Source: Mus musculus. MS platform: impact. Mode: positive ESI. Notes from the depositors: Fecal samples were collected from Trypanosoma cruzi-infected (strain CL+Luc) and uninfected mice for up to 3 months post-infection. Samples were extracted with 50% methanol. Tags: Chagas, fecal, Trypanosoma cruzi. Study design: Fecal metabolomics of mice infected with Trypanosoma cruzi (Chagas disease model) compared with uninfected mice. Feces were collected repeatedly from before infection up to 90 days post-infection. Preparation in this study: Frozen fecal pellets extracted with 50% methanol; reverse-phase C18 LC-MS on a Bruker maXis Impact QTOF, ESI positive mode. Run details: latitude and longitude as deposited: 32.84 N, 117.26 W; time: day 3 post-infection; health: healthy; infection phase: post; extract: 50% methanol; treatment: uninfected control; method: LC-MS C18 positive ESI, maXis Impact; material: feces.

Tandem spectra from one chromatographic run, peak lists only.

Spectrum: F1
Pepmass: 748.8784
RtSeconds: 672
mz: [99.0849, 117.0961, 157.1270, 175.1369, 417.2661, 447.2963, 504.3279, 505.3381, 563.3745, 621.4214]
relInt: [50, 100, 64, 78, 48, 55, 52, 51, 52, 58]

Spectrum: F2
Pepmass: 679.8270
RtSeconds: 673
mz: [117.0959, 175.1366, 389.2530, 438.2915, 447.2952, 467.3102, 496.3326, 505.3346, 563.3791, 621.4213]
relInt: [100, 69, 80, 68, 93, 58, 60, 97, 78, 72]

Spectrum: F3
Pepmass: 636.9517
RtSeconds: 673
mz: [117.0949, 175.1346, 409.2701, 431.2823, 433.2743, 460.3052, 496.3333, 525.3568, 625.3777, 634.4215]
relInt: [100, 76, 62, 73, 74, 84, 73, 75, 64, 84]

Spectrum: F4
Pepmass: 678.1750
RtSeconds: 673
mz: [117.0957, 175.1371, 389.2546, 409.2701, 438.2925, 447.2938, 467.3104, 505.3354, 563.3784, 621.4195]
relInt: [100, 79, 75, 82, 71, 86, 69, 67, 57, 52]

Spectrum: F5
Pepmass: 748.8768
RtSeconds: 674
mz: [99.0855, 115.0807, 117.0957, 175.1376, 446.2872, 447.2945, 475.3083, 505.3380, 563.3815, 737.5049]
relInt: [63, 63, 100, 55, 58, 54, 56, 58, 51, 50]

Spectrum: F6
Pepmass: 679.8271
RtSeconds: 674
mz: [117.0958, 175.1381, 389.2544, 409.2691, 438.2936, 447.2950, 467.3131, 505.3375, 563.3785, 621.4205]
relInt: [83, 66, 65, 50, 65, 100, 49, 84, 71, 72]

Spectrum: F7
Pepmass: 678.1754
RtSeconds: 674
mz: [117.0964, 175.1369, 380.2497, 409.2705, 438.2934, 447.2938, 467.3120, 496.3304, 505.3364, 563.3794]
relInt: [91, 79, 70, 62, 71, 100, 91, 65, 86, 75]

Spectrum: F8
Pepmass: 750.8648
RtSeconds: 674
mz: [117.0966, 409.2710, 447.2920, 467.3117, 475.3099, 504.3297, 505.3353, 533.3515, 563.3802, 679.4617]
relInt: [100, 84, 92, 84, 80, 87, 89, 86, 82, 94]

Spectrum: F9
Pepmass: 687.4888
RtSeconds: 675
mz: [380.2492, 389.2533, 409.2693, 438.2910, 447.2948, 467.3117, 496.3329, 505.3377, 621.4197, 679.4620]
relInt: [69, 72, 71, 94, 100, 78, 78, 86, 74, 84]

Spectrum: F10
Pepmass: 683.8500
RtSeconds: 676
mz: [389.2535, 409.2704, 438.2899, 447.2944, 467.3124, 496.3326, 505.3368, 563.3786, 621.4205, 679.4627]
relInt: [78, 74, 90, 100, 70, 70, 89, 79, 85, 95]

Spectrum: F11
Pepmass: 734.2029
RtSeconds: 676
mz: [117.0959, 175.1377, 447.2919, 482.3206, 505.3334, 563.3761, 621.4214, 686.8047, 687.1394, 709.4761]
relInt: [100, 61, 52, 52, 54, 55, 63, 56, 70, 64]

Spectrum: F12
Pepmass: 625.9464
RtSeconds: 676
mz: [158.9675, 226.9556, 381.2361, 402.2585, 431.2798, 447.2860, 460.3043, 468.3014, 525.3517, 623.3831]
relInt: [78, 85, 97, 100, 73, 88, 100, 83, 83, 78]

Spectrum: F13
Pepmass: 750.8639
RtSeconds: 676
mz: [117.0957, 175.1369, 446.2878, 447.2946, 467.3096, 475.3102, 504.3282, 505.3345, 533.3542, 679.4605]
relInt: [100, 74, 98, 82, 76, 73, 76, 83, 94, 83]

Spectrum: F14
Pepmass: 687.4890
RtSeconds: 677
mz: [389.2535, 409.2699, 438.2903, 447.2941, 467.3105, 496.3307, 505.3355, 563.3772, 621.4191, 679.4604]
relInt: [78, 80, 100, 98, 84, 65, 76, 71, 76, 92]

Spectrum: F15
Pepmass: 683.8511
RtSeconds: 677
mz: [389.2527, 409.2702, 438.2900, 447.2944, 467.3110, 496.3314, 505.3365, 563.3765, 621.4183, 679.4597]
relInt: [77, 78, 85, 100, 79, 67, 90, 73, 84, 98]

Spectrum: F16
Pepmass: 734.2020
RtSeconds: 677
mz: [117.0967, 175.1373, 233.1784, 409.2697, 447.2948, 453.2965, 482.3157, 621.4221, 679.4611, 709.4697]
relInt: [100, 92, 67, 64, 63, 80, 62, 64, 62, 71]

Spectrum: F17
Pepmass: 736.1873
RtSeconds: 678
mz: [117.0960, 395.2523, 409.2710, 424.2749, 447.2946, 453.2953, 496.3293, 511.3381, 540.3580, 679.4605]
relInt: [98, 91, 98, 94, 91, 100, 80, 80, 80, 74]

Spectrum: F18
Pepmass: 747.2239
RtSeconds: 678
mz: [117.0960, 380.2484, 417.2679, 447.2973, 475.3091, 504.3288, 533.3519, 563.3766, 679.4573, 737.5066]
relInt: [100, 75, 74, 89, 79, 80, 84, 88, 85, 79]

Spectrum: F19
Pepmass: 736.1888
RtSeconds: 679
mz: [389.2537, 409.2688, 424.2732, 438.2894, 447.2953, 453.2947, 467.3125, 482.3150, 511.3356, 621.4176]
relInt: [71, 68, 100, 64, 79, 91, 61, 85, 66, 61]

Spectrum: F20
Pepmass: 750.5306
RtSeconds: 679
mz: [117.0954, 446.2875, 447.2926, 467.3096, 475.3056, 505.3358, 533.3478, 563.3756, 621.4142, 737.4969]
relInt: [100, 71, 75, 83, 80, 78, 70, 66, 64, 68]

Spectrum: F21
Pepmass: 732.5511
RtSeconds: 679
mz: [117.0953, 175.1366, 419.2614, 424.2744, 438.2898, 447.2935, 453.2959, 467.3102, 482.3177, 679.4584]
relInt: [100, 74, 63, 70, 78, 66, 68, 63, 72, 63]

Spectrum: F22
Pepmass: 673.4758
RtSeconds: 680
mz: [99.0856, 115.0806, 117.0955, 157.1255, 175.1366, 447.2958, 505.3302, 563.3766, 671.1902, 671.4382]
relInt: [93, 87, 100, 77, 97, 91, 76, 76, 70, 72]

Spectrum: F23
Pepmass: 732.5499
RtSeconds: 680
mz: [117.0954, 157.1261, 409.2688, 424.2754, 438.2894, 447.2941, 453.2974, 482.3173, 496.3318, 679.4647]
relInt: [100, 63, 63, 66, 65, 71, 73, 72, 65, 63]

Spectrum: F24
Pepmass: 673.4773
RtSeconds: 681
mz: [87.0501, 108.0905, 115.0814, 117.0948, 157.1246, 175.1367, 447.2953, 505.3360, 563.3773, 670.4490]
relInt: [64, 67, 64, 71, 76, 100, 73, 83, 72, 59]

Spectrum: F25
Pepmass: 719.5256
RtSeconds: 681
mz: [117.0950, 175.1378, 233.1790, 375.2384, 389.2533, 409.2693, 447.2962, 505.3401, 563.3784, 716.4932]
relInt: [92, 81, 68, 54, 69, 53, 63, 75, 57, 100]

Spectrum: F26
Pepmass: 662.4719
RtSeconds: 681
mz: [117.0965, 133.0905, 175.1366, 526.3370, 533.3546, 540.3563, 584.3847, 660.1861, 660.4387, 660.6863]
relInt: [100, 73, 77, 71, 75, 68, 58, 78, 56, 68]

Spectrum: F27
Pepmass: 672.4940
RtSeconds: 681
mz: [108.0913, 115.0801, 117.0959, 133.0907, 175.1362, 389.2398, 446.2845, 467.3113, 669.4310, 669.9330]
relInt: [49, 53, 100, 63, 93, 51, 48, 48, 69, 87]

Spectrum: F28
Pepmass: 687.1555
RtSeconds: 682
mz: [380.2501, 389.2539, 409.2707, 438.2910, 447.2961, 467.3124, 505.3380, 563.3780, 621.4199, 679.4620]
relInt: [69, 75, 88, 99, 96, 89, 81, 81, 83, 100]

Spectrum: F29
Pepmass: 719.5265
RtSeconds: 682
mz: [117.0966, 175.1377, 431.2848, 433.2800, 438.2921, 447.2957, 467.3112, 489.3240, 505.3368, 679.4614]
relInt: [77, 84, 100, 84, 73, 83, 88, 70, 91, 83]

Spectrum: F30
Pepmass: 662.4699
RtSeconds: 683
mz: [175.1369, 417.2689, 425.2623, 439.2794, 446.2874, 504.3265, 511.3423, 533.3497, 548.3550, 659.6916]
relInt: [100, 91, 78, 94, 86, 87, 89, 88, 97, 98]

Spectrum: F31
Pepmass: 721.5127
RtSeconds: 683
mz: [117.0958, 373.2421, 402.2622, 409.2721, 438.2914, 447.2977, 467.3103, 489.3248, 505.3380, 679.4637]
relInt: [94, 81, 82, 97, 86, 78, 100, 80, 75, 78]

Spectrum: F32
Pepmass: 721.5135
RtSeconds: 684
mz: [117.0969, 431.2841, 438.2912, 447.2970, 460.3043, 467.3137, 496.3342, 505.3394, 621.4230, 679.4611]
relInt: [100, 100, 93, 88, 87, 97, 84, 82, 86, 86]

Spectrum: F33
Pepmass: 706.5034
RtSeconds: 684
mz: [389.2579, 409.2709, 438.2932, 505.3404, 679.4587, 686.8080, 687.1417, 687.4762, 703.2330, 703.4830]
relInt: [58, 46, 53, 48, 54, 74, 100, 57, 60, 58]

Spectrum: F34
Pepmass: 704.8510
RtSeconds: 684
mz: [117.0969, 438.2928, 447.2975, 505.3387, 679.4670, 701.4837, 701.8187, 702.1536, 702.9765, 703.2305]
relInt: [50, 49, 55, 54, 52, 75, 100, 91, 59, 73]

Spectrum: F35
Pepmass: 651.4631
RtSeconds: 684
mz: [117.0975, 439.2835, 446.2873, 453.2938, 475.3131, 555.3691, 562.3735, 648.4429, 649.1828, 649.4373]
relInt: [60, 59, 68, 58, 59, 60, 70, 58, 71, 100]

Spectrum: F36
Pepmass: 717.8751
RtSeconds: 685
mz: [117.0962, 409.2724, 431.2832, 433.2809, 438.2922, 447.2940, 460.3055, 467.3136, 505.3396, 621.4216]
relInt: [100, 82, 81, 81, 85, 99, 88, 80, 79, 82]

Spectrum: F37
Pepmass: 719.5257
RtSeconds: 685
mz: [117.0961, 175.1376, 431.2820, 433.2793, 447.2965, 460.3057, 491.3239, 505.3388, 621.4199, 679.4591]
relInt: [100, 97, 89, 89, 79, 79, 81, 86, 89, 84]

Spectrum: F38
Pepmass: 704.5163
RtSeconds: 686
mz: [380.2509, 409.2693, 438.2919, 447.2947, 467.3125, 496.3319, 505.3367, 621.4230, 679.4611, 701.8139]
relInt: [75, 92, 85, 100, 69, 76, 88, 81, 81, 89]

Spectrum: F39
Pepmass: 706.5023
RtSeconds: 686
mz: [380.2497, 389.2560, 409.2701, 438.2908, 447.2960, 467.3120, 505.3356, 563.3815, 621.4236, 679.4634]
relInt: [72, 75, 96, 100, 91, 99, 76, 68, 76, 81]

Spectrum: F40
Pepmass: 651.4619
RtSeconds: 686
mz: [117.0961, 133.0903, 417.2688, 432.2748, 475.3039, 497.3232, 525.3561, 526.3420, 648.9312, 649.4290]
relInt: [90, 68, 70, 66, 69, 72, 80, 66, 76, 100]

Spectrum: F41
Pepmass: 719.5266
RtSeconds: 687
mz: [117.0956, 175.1363, 431.2816, 433.2799, 438.2900, 447.2933, 460.3009, 505.3340, 621.4188, 679.4587]
relInt: [94, 83, 76, 72, 75, 100, 90, 78, 65, 82]

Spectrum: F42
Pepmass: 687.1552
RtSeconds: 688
mz: [117.0953, 389.2531, 409.2694, 438.2853, 447.2942, 467.3094, 496.3306, 505.3329, 679.4581, 685.4531]
relInt: [72, 67, 68, 84, 91, 100, 77, 67, 75, 99]

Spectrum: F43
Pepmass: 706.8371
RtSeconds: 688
mz: [380.2486, 389.2517, 409.2677, 438.2882, 447.2931, 467.3095, 505.3359, 563.3759, 621.4197, 679.4592]
relInt: [65, 77, 97, 100, 94, 97, 71, 66, 81, 81]

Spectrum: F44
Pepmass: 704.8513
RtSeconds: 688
mz: [389.2538, 409.2700, 438.2899, 447.2944, 467.3126, 496.3328, 505.3372, 563.3775, 621.4206, 679.4604]
relInt: [86, 86, 94, 100, 81, 71, 98, 72, 77, 91]

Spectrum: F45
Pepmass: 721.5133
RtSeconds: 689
mz: [402.2614, 431.2844, 433.2784, 438.2924, 447.2957, 460.3039, 467.3104, 489.3233, 496.3311, 679.4636]
relInt: [76, 87, 75, 89, 81, 95, 90, 100, 82, 86]

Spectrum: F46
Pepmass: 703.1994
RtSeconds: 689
mz: [389.2528, 409.2699, 438.2909, 447.2955, 467.3130, 496.3337, 505.3374, 563.3777, 621.4191, 679.4615]
relInt: [73, 74, 98, 100, 83, 77, 84, 74, 82, 84]

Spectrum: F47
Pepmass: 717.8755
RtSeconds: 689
mz: [117.0960, 175.1368, 409.2700, 431.2818, 447.2947, 460.3029, 467.3102, 505.3361, 518.3447, 679.4588]
relInt: [79, 71, 70, 83, 73, 100, 72, 76, 72, 79]

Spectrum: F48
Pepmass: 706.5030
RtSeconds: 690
mz: [389.2540, 409.2694, 438.2909, 447.2957, 467.3112, 496.3324, 505.3364, 563.3781, 621.4204, 679.4601]
relInt: [65, 73, 90, 100, 91, 72, 75, 68, 70, 84]

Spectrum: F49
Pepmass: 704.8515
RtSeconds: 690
mz: [389.2536, 409.2707, 438.2906, 447.2948, 467.3111, 496.3328, 505.3357, 563.3784, 621.4199, 679.4612]
relInt: [80, 76, 93, 100, 79, 74, 94, 79, 89, 95]

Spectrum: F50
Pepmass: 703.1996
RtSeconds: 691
mz: [389.2531, 409.2701, 438.2910, 447.2956, 467.3101, 496.3329, 505.3382, 563.3774, 621.4185, 679.4604]
relInt: [70, 82, 100, 98, 98, 90, 80, 76, 79, 92]

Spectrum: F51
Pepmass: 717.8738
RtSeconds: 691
mz: [117.0959, 431.2807, 433.2790, 438.2900, 447.2943, 460.3038, 467.3116, 489.3251, 621.4178, 679.4636]
relInt: [81, 100, 68, 77, 77, 81, 67, 78, 70, 86]

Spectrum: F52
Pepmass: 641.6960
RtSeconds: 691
mz: [117.0965, 133.0907, 431.2772, 453.2943, 496.3298, 504.3314, 511.3362, 518.3467, 555.3635, 577.3808]
relInt: [99, 67, 58, 100, 73, 56, 71, 71, 62, 58]

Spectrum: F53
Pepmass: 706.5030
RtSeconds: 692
mz: [389.2529, 409.2685, 438.2893, 447.2938, 467.3103, 496.3308, 505.3347, 563.3781, 621.4175, 679.4611]
relInt: [75, 81, 100, 95, 87, 88, 86, 76, 75, 90]

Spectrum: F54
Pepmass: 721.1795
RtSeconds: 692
mz: [117.0958, 402.2614, 409.2691, 431.2798, 438.2881, 447.2940, 460.3003, 467.3116, 489.3232, 505.3370]
relInt: [100, 89, 84, 84, 93, 80, 80, 75, 78, 75]

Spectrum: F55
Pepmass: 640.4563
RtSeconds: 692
mz: [175.1359, 233.1783, 409.2716, 424.2703, 438.2880, 447.2755, 475.3077, 555.8707, 569.3793, 621.4166]
relInt: [78, 72, 88, 100, 79, 75, 75, 72, 78, 84]

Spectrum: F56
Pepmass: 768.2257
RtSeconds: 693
mz: [99.0855, 117.0962, 175.1368, 233.1776, 438.2923, 467.3117, 505.3334, 563.3740, 679.4630, 737.5076]
relInt: [78, 100, 73, 59, 66, 60, 86, 68, 87, 76]

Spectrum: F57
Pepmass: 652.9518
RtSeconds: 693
mz: [409.2687, 447.2840, 467.3118, 489.3192, 496.3305, 496.8367, 498.3086, 505.3382, 525.3535, 651.4398]
relInt: [61, 66, 85, 53, 95, 49, 50, 53, 56, 100]

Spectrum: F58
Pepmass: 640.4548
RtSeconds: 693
mz: [87.0492, 117.0964, 380.2466, 395.2547, 432.2728, 433.2767, 467.3129, 489.3242, 505.3359, 563.3681]
relInt: [75, 100, 73, 69, 90, 81, 70, 80, 77, 71]

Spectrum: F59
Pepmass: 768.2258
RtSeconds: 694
mz: [117.0960, 175.1363, 233.1771, 446.2887, 447.2964, 463.2902, 475.3081, 504.3286, 505.3335, 753.4951]
relInt: [87, 75, 72, 100, 95, 76, 91, 77, 81, 87]

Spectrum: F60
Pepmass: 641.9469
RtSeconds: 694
mz: [117.0955, 402.2610, 431.2775, 447.2948, 467.3076, 496.3308, 505.3151, 583.3931, 639.3899, 640.4131]
relInt: [62, 51, 62, 61, 87, 57, 64, 49, 54, 100]
